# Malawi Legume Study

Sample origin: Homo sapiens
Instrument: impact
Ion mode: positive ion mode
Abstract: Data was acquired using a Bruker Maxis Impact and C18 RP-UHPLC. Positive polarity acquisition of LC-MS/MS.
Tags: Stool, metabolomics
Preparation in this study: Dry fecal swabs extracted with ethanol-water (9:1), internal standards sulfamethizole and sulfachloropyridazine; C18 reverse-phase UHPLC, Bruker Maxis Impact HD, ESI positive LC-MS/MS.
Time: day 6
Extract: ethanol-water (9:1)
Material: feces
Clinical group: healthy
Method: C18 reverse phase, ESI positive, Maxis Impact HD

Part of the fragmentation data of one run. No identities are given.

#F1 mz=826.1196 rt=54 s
{"x": [622.0233, 205.0972, 188.0713, 623.0299, 621.9706, 146.0613, 203.0491, 644.0173, 352.9567, 414.8936, 756.3351, 204.0885, 458.5042, 469.7124, 442.1135, 630.3554, 510.8919, 623.9691, 621.5819, 619.5976, 629.4351, 645.0455, 477.9870, 570.9987, 771.6982, 232.9212, 657.1174, 431.5029],
 "h": [100, 38, 26, 19, 17, 8, 8, 6, 6, 6, 6, 6, 6, 6, 6, 6, 5, 5, 5, 5, 5, 5, 5, 5, 5, 4, 4, 4]}

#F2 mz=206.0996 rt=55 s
{"x": [188.0703, 146.0601, 118.0647, 144.0799, 189.0710, 132.0811, 170.0576, 159.0910, 143.0717, 105.0336],
 "h": [100, 27, 15, 9, 8, 5, 5, 5, 4, 3]}

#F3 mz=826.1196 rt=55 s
{"x": [622.0293, 188.0710, 205.0955, 623.0412, 189.0742, 243.9490, 280.2446, 540.0051, 644.0045, 477.9891, 358.9700, 203.0553, 118.0581, 650.4222, 315.9185, 476.9535, 483.0278, 138.0553, 584.7315, 625.0533, 684.9008, 185.9498, 227.0809, 504.0323, 509.1136, 737.3116, 144.0778, 170.0561],
 "h": [100, 24, 17, 13, 11, 9, 8, 8, 8, 7, 7, 6, 6, 6, 6, 6, 6, 6, 6, 6, 6, 6, 6, 6, 6, 6, 5, 5]}

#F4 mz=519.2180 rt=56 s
{"x": [205.0958, 188.0675, 337.1060, 188.0334, 146.0608, 206.0755, 498.5008, 84.9630, 215.0215, 118.9229, 205.0677, 296.0506, 265.0520, 335.9934, 397.9804, 355.1985, 418.9546, 517.2496, 332.9216, 373.0409, 396.9830, 474.1385, 257.9908, 413.1949, 91.0374, 159.0909, 391.0892, 207.1106],
 "h": [100, 33, 15, 13, 11, 9, 8, 8, 8, 7, 7, 7, 7, 7, 7, 6, 6, 6, 6, 6, 6, 6, 6, 6, 6, 6, 6, 5]}

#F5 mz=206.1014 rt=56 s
{"x": [188.0690, 146.0593, 118.0629, 189.0718, 159.0932, 144.0818, 147.0606, 143.0722, 132.0813, 170.0600, 105.0327, 142.0638],
 "h": [100, 44, 17, 13, 8, 7, 6, 6, 4, 4, 4, 4]}

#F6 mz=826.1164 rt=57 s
{"x": [622.0314, 205.0971, 188.0676, 621.9686, 623.0290, 203.0531, 621.8506, 247.9339, 558.0296, 144.0790, 243.9381, 376.9683, 624.0144, 699.3236, 644.0107, 381.9233, 516.5131, 755.5888, 303.0833, 444.0279, 587.0895, 494.9968, 502.0666, 132.0745, 307.1111, 539.9840, 636.9570, 457.9132],
 "h": [100, 27, 18, 18, 18, 14, 7, 7, 7, 6, 6, 6, 6, 6, 5, 5, 5, 5, 5, 5, 5, 4, 4, 4, 4, 4, 4, 4]}

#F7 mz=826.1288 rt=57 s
{"x": [622.0269, 205.0946, 188.0727, 623.0330, 684.9885, 311.9479, 539.9995, 206.1012, 747.0123, 212.9918, 624.0414, 644.0067, 776.4989, 296.0219, 331.9495, 206.9619, 682.9875, 349.1659, 389.9967, 404.9854, 473.6563, 629.3647, 620.9855, 695.1971, 247.9321, 480.0901, 396.8074, 512.5362],
 "h": [100, 26, 23, 15, 8, 8, 8, 6, 6, 5, 5, 5, 5, 5, 5, 4, 4, 4, 4, 4, 4, 4, 4, 4, 4, 4, 4, 4]}

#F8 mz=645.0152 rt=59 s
{"x": [149.0602, 645.0189, 337.1007, 197.0065, 315.1171, 353.0647, 614.8311, 279.9833, 622.0352, 545.0287, 597.9852, 157.0760, 160.9892, 307.1422, 641.4219, 243.9818, 268.9977, 532.0759, 215.0210, 488.8913, 582.0261, 514.8049, 302.1130, 512.5809, 522.9799, 316.1192, 494.1039, 527.9959],
 "h": [100, 67, 57, 26, 26, 24, 22, 22, 22, 21, 21, 19, 19, 19, 19, 19, 19, 19, 18, 18, 18, 17, 16, 16, 16, 16, 16, 16]}

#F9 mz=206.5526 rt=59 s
{"x": [188.0691, 146.0613, 118.0647, 170.0588, 189.0739, 143.0714, 105.0330, 178.9953, 144.0787, 115.0551, 155.0582, 145.0668, 195.0471, 147.0508, 184.0587, 106.0370, 190.0696, 125.9867, 159.0910, 147.0666, 189.0418, 168.9863, 191.0772, 173.0847],
 "h": [100, 39, 15, 13, 12, 10, 9, 9, 8, 7, 6, 4, 4, 4, 4, 4, 4, 4, 4, 3, 3, 3, 3, 3]}

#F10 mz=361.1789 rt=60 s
{"x": [163.0752, 105.0330, 164.0810, 149.0596, 92.0630, 285.0367, 180.0365, 217.0763, 167.0313, 286.9810, 342.1525, 268.9242, 336.0239, 270.1371, 287.9443, 163.0258, 77.0396, 86.0967, 236.8508, 230.0707, 291.1553, 332.9573, 213.9126, 359.0617, 200.1289, 354.9832],
 "h": [100, 21, 20, 9, 7, 7, 7, 6, 6, 6, 6, 5, 5, 5, 5, 4, 4, 4, 4, 4, 4, 4, 4, 4, 4, 4]}

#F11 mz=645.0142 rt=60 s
{"x": [149.0609, 645.0129, 337.1022, 305.1147, 315.1206, 390.1017, 144.0852, 477.9919, 204.9734, 333.1764, 545.1351, 578.7716, 600.0333, 491.1403, 526.0342, 215.0247, 382.0148, 548.0477, 150.0609, 332.2129, 373.9698, 338.1131, 562.0091, 571.1725, 334.0916, 433.0877, 309.9452, 442.8092],
 "h": [100, 49, 31, 13, 12, 11, 10, 10, 9, 9, 9, 9, 9, 9, 9, 8, 8, 8, 8, 8, 8, 7, 7, 7, 7, 7, 6, 6]}

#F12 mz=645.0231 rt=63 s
{"x": [149.0590, 645.0152, 337.1033, 497.1145, 566.5864, 147.9682, 215.0305, 386.0030, 540.9368, 553.9386, 266.0323, 340.1030, 410.8807, 622.0508, 519.1196, 150.0608, 224.9768, 529.4678, 643.3347, 311.9083, 503.1658, 163.0818, 556.7563, 591.0397, 303.0589, 468.6891, 613.8763, 546.5737],
 "h": [100, 81, 37, 20, 19, 19, 18, 18, 18, 17, 16, 16, 16, 16, 16, 15, 15, 15, 15, 14, 14, 14, 14, 14, 13, 13, 13, 13]}

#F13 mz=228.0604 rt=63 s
{"x": [116.0699, 86.0939, 149.0565, 183.1073, 167.1469, 171.1069, 100.0812, 155.0678, 107.0231, 191.0205, 215.0158, 113.9609, 145.1040, 206.9962, 204.9779, 181.9517, 187.9561, 199.1834, 225.0342, 105.0300, 205.0347, 198.9580, 210.1599],
 "h": [100, 47, 20, 13, 12, 12, 11, 10, 10, 9, 9, 8, 7, 7, 7, 6, 6, 6, 6, 6, 6, 6, 6]}

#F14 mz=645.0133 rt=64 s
{"x": [645.0091, 149.0569, 337.1057, 150.0615, 641.5018, 229.9879, 622.0286, 643.4080, 273.0674, 315.1124, 366.8345, 641.0045, 225.1108, 333.1544, 583.9400, 498.0732, 316.1221, 502.9433, 636.3348, 331.1950, 335.1822, 480.1660, 481.4223, 532.9270, 591.2661, 222.9623, 407.0474, 388.8955],
 "h": [100, 99, 54, 41, 33, 27, 22, 22, 20, 20, 20, 20, 19, 19, 19, 18, 17, 16, 16, 15, 15, 15, 15, 15, 15, 15, 15, 14]}

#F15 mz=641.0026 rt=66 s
{"x": [602.0281, 285.0593, 271.0192, 212.9124, 335.1780, 478.8000, 470.8774, 404.3307, 448.9829, 244.9367, 337.1005, 361.1158, 279.0417, 349.1719, 405.9091, 489.1394, 522.5021, 389.1765, 462.9968, 532.4161, 215.0257, 273.8919, 370.8822, 125.9858, 203.1061, 447.0972, 539.9711, 229.1561],
 "h": [100, 87, 85, 76, 76, 74, 70, 63, 63, 61, 59, 56, 54, 54, 54, 54, 54, 50, 50, 50, 48, 48, 48, 46, 46, 46, 46, 43]}

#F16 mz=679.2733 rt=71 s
{"x": [365.1342, 337.1065, 366.1389, 338.1061, 367.1428, 212.9417, 337.0282, 334.0922],
 "h": [100, 63, 23, 10, 5, 3, 3, 3]}

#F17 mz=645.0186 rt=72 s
{"x": [149.0588, 337.1075, 497.1163, 307.9615, 418.9163, 643.0860, 470.9182, 270.9229, 335.1786, 337.2027, 315.0528, 439.9621, 458.0619, 505.5148, 224.9333, 296.9218, 332.1391, 234.0780, 243.9371, 518.9286, 272.9799, 283.0794, 459.0677, 479.4919, 515.0251, 144.0667, 410.0565, 434.0696],
 "h": [100, 50, 27, 23, 23, 22, 21, 20, 20, 20, 19, 19, 19, 19, 18, 18, 18, 17, 17, 17, 16, 16, 16, 16, 15, 14, 14, 14]}

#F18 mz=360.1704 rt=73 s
{"x": [163.0759, 105.0330, 164.0787, 325.0526, 164.0464, 199.0322, 167.0327, 238.9619, 274.0356, 325.1691, 282.8548, 141.1561, 287.0536, 135.1194, 261.0399, 322.8917, 157.0433, 317.0203],
 "h": [100, 21, 17, 8, 6, 5, 5, 4, 4, 4, 4, 3, 3, 3, 3, 3, 3, 3]}

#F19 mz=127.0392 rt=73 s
{"x": [127.0365, 84.9596, 103.9727, 86.9558, 108.0442, 102.9717, 120.9793, 102.9473, 84.0567, 121.9900],
 "h": [100, 45, 8, 7, 6, 6, 5, 5, 4, 4]}

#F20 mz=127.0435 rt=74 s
{"x": [84.9596, 97.0286, 109.0633, 108.0443, 122.0441],
 "h": [100, 19, 18, 15, 13]}

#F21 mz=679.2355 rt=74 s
{"x": [365.1346, 337.1021, 366.1372, 338.1072, 367.1437, 337.0623, 150.0678, 239.0242, 255.1260, 558.4382],
 "h": [100, 64, 19, 14, 6, 4, 3, 3, 3, 3]}

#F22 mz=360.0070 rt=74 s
{"x": [163.0746, 164.0787, 105.0327, 149.0682, 288.9216, 343.1417, 187.0455, 266.9733, 326.1574, 131.0872, 339.9922, 231.0917, 170.1049, 163.0408, 316.9398, 319.1738, 343.2276, 244.8809, 299.0742, 299.1558],
 "h": [100, 24, 21, 8, 7, 7, 6, 6, 6, 6, 6, 6, 5, 5, 4, 4, 4, 4, 4, 4]}

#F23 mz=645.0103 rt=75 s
{"x": [149.0602, 645.0165, 315.1304, 337.1054, 460.9169, 421.9669, 480.5442, 643.1322, 643.4792, 468.4754, 198.0348, 418.8752, 496.0021, 187.0489, 477.4880, 509.0616, 565.0328, 439.1860, 628.8555, 642.9586, 332.1278, 358.9232, 533.4445, 625.1995, 149.0371, 603.2150, 241.9841, 455.0232],
 "h": [100, 88, 45, 37, 27, 22, 22, 20, 18, 16, 15, 15, 14, 14, 14, 14, 14, 13, 13, 13, 12, 12, 12, 12, 12, 12, 11, 11]}

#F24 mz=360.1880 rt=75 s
{"x": [163.0735, 105.0352, 164.0787, 202.0049, 223.0244, 347.1914, 335.0329, 247.1264, 113.0567, 343.0070, 106.0351, 294.9606, 157.1016, 349.7284, 212.0899, 239.1454, 263.1612, 304.1965, 338.9112, 144.1032, 212.9124, 343.1366],
 "h": [100, 22, 13, 10, 8, 7, 6, 6, 5, 5, 5, 4, 4, 4, 4, 4, 4, 4, 4, 3, 3, 3]}

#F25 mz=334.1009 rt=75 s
{"x": [149.0593, 150.0615, 105.0336],
 "h": [100, 10, 10]}

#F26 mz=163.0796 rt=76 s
{"x": [105.0331, 116.0254, 139.0301, 126.0294, 116.9989, 127.1081, 121.9836, 139.9802, 158.0111, 84.9588],
 "h": [100, 18, 18, 18, 16, 15, 14, 14, 14, 9]}

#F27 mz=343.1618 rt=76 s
{"x": [163.0756, 105.0331, 164.0777, 106.0372, 313.2077, 141.0892, 331.2330, 293.1003, 174.0903, 237.1091, 189.0313, 255.0109, 163.0331, 165.0766],
 "h": [100, 21, 11, 6, 5, 4, 4, 4, 4, 4, 4, 3, 3, 3]}

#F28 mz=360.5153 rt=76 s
{"x": [163.0754, 164.0772, 105.0317, 106.0406, 105.9733, 275.9294, 163.0308, 294.8330, 358.2357, 282.0013, 148.0750, 181.0508, 210.8985, 216.1484, 345.1229, 354.9519, 317.1829, 221.0689],
 "h": [100, 31, 25, 17, 11, 8, 8, 8, 8, 7, 6, 6, 6, 6, 6, 6, 5, 4]}

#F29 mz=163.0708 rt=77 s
{"x": [163.0742, 105.0336, 139.9835, 78.9507, 85.0260, 106.0489, 135.9890, 136.9496, 144.0579, 116.9715],
 "h": [100, 51, 10, 6, 6, 6, 5, 5, 4, 4]}

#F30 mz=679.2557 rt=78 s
{"x": [365.1360, 337.1038, 366.1378, 338.1056, 250.9367, 337.0381],
 "h": [100, 56, 15, 8, 3, 3]}

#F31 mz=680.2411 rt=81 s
{"x": [365.1351, 337.1024, 366.1403, 338.1047, 622.0390],
 "h": [100, 52, 15, 5, 3]}

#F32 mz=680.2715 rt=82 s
{"x": [365.1342, 337.1057, 366.1384, 338.0992, 365.0833, 339.1072, 367.2169],
 "h": [100, 43, 22, 11, 6, 3, 3]}

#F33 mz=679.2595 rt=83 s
{"x": [365.1348, 337.1029, 366.1389, 338.1080, 622.0284, 367.1424],
 "h": [100, 36, 30, 18, 5, 5]}

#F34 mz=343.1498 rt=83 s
{"x": [163.0748, 105.0331, 164.0748, 257.0321, 293.1153, 106.0350, 175.0099, 149.0628, 159.0081, 181.0863, 305.1636, 304.1693, 142.0886, 327.1651, 165.0796, 232.0226, 131.0008, 162.0565, 305.2118, 224.9401, 241.1199, 341.1612],
 "h": [100, 35, 14, 6, 6, 6, 5, 5, 5, 5, 5, 5, 5, 4, 4, 4, 3, 3, 3, 3, 3, 3]}

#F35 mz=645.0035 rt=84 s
{"x": [149.0595, 337.1100, 534.7250, 288.9476, 495.1150, 334.0943, 335.1854, 282.0638, 373.0586, 427.1702, 315.1229, 477.9854, 476.9334, 325.0374, 339.1064, 485.2788, 337.0740, 407.0553, 424.9780, 487.5429, 603.0303, 335.2211, 405.0005, 501.0641, 467.0571, 428.1308],
 "h": [100, 90, 39, 37, 33, 30, 26, 25, 24, 24, 23, 23, 22, 20, 20, 20, 19, 19, 19, 19, 19, 18, 18, 18, 17, 16]}

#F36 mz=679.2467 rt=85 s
{"x": [365.1334, 337.1048, 366.1377, 338.1138, 367.1446, 262.0326],
 "h": [100, 44, 27, 10, 8, 3]}

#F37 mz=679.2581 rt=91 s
{"x": [365.1352, 337.1035, 366.1401, 338.1107, 367.1401, 622.0208, 499.0060],
 "h": [100, 48, 20, 7, 6, 4, 3]}

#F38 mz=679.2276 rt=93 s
{"x": [365.1338, 337.1045, 366.1374, 338.1056, 622.0341, 215.0309, 339.1257, 367.1402, 509.0445, 512.2259, 541.5324, 401.9722, 426.3867, 417.9677, 463.8253],
 "h": [100, 68, 23, 12, 9, 5, 4, 4, 4, 4, 3, 3, 3, 3, 3]}

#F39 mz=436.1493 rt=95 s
{"x": [400.1237, 178.0497, 238.0698, 418.1306, 179.0367, 182.0459, 420.1497, 280.0771, 376.1234, 140.0351, 134.0610, 196.0622, 132.0427, 151.0372, 298.0937, 396.9450, 219.0964, 401.1259, 402.1302, 419.1314, 340.1122, 378.0962, 140.0685, 210.1283, 378.1390, 181.0515, 246.0040, 209.0085],
 "h": [100, 50, 45, 39, 30, 29, 23, 22, 21, 19, 18, 17, 16, 16, 16, 15, 13, 12, 12, 11, 11, 11, 10, 10, 10, 10, 10, 9]}

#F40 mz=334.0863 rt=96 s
{"x": [149.0590, 150.0626, 105.0312, 197.0144],
 "h": [100, 18, 5, 4]}

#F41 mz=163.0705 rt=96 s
{"x": [105.0332, 148.0381, 158.0366, 117.0521, 139.9817],
 "h": [100, 12, 11, 9, 8]}

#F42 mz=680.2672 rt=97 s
{"x": [365.1357, 337.1046, 366.1404, 365.0987, 338.1041, 326.8665, 337.0665, 430.9353, 622.0275, 353.0350, 365.3206],
 "h": [100, 56, 28, 8, 7, 3, 3, 3, 3, 3, 3]}

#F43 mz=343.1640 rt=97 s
{"x": [163.0744, 105.0338, 164.0789, 133.1008, 127.1140, 182.9927, 95.0483, 210.9675, 225.1181],
 "h": [100, 37, 19, 6, 4, 4, 4, 4, 3]}

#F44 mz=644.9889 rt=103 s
{"x": [337.1021, 197.0088, 282.0906, 149.0612, 602.0252, 473.9185, 207.9646, 255.1019, 168.9675, 187.9482, 267.0652, 352.9793, 572.2622, 372.8965, 487.5666, 641.4968, 149.0973, 564.0374, 221.0652, 331.1159, 151.0648, 242.9039, 316.9913, 642.0114, 251.0651, 555.4283, 215.0200, 241.0761],
 "h": [100, 48, 38, 35, 32, 31, 29, 28, 25, 24, 24, 24, 23, 22, 22, 22, 22, 22, 21, 21, 20, 20, 20, 20, 19, 19, 18, 18]}

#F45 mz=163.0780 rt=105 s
{"x": [163.0746, 105.0347, 148.0581, 101.0063, 128.0586, 98.0182, 131.0473, 158.9622],
 "h": [100, 60, 10, 9, 7, 7, 5, 5]}

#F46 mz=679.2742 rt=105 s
{"x": [365.1371, 337.1049, 366.1388, 367.1446, 338.1075, 622.0374, 126.0532, 608.6494, 409.0662],
 "h": [100, 59, 20, 9, 5, 5, 5, 4, 3]}

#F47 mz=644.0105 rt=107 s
{"x": [644.0089, 149.0580, 315.1196, 641.0153, 602.0201, 641.1736, 337.1035, 426.2760, 350.0020, 497.2676, 594.1651, 105.0309, 217.0531, 347.0427, 273.0703, 622.0101, 326.0492, 418.1314, 451.0700, 557.0071, 479.8539, 498.4890, 560.8951, 332.9314, 184.0221, 304.9927, 380.1129, 400.1107],
 "h": [100, 42, 18, 15, 8, 7, 7, 7, 6, 6, 6, 6, 6, 6, 6, 6, 6, 5, 5, 5, 5, 5, 5, 5, 5, 5, 5, 5]}

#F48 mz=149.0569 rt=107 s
{"x": [149.0586, 105.0326, 77.0376, 111.9981, 122.0171, 135.0500, 95.0476, 130.0831, 144.9822, 121.1135, 139.0169, 106.0357, 130.9608, 109.0266, 127.0369],
 "h": [100, 19, 1, 1, 1, 1, 1, 1, 1, 1, 1, 1, 1, 1, 1]}

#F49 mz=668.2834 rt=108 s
{"x": [622.0286, 623.0298, 319.1392, 668.2751, 126.0535, 522.2081, 558.0215, 285.0866, 188.0715, 243.0752, 337.0898, 540.0371, 228.9155, 133.0532, 182.0601, 355.2869, 415.0373, 413.9773, 621.9468, 320.1426, 338.1079, 209.1209, 353.0686, 203.1071, 555.9735, 169.0809, 307.0790, 351.1729],
 "h": [100, 25, 16, 16, 10, 10, 8, 8, 7, 7, 7, 7, 7, 6, 6, 6, 6, 5, 5, 5, 5, 5, 5, 5, 5, 5, 5, 5]}

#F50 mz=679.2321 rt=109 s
{"x": [365.1360, 337.1030, 366.1409, 338.1089, 339.0973],
 "h": [100, 50, 33, 6, 3]}

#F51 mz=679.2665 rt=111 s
{"x": [365.1355, 337.1035, 366.1371, 338.1084, 365.0919, 367.1323, 367.1530, 337.0630, 336.9487],
 "h": [100, 48, 33, 16, 6, 4, 4, 4, 3]}
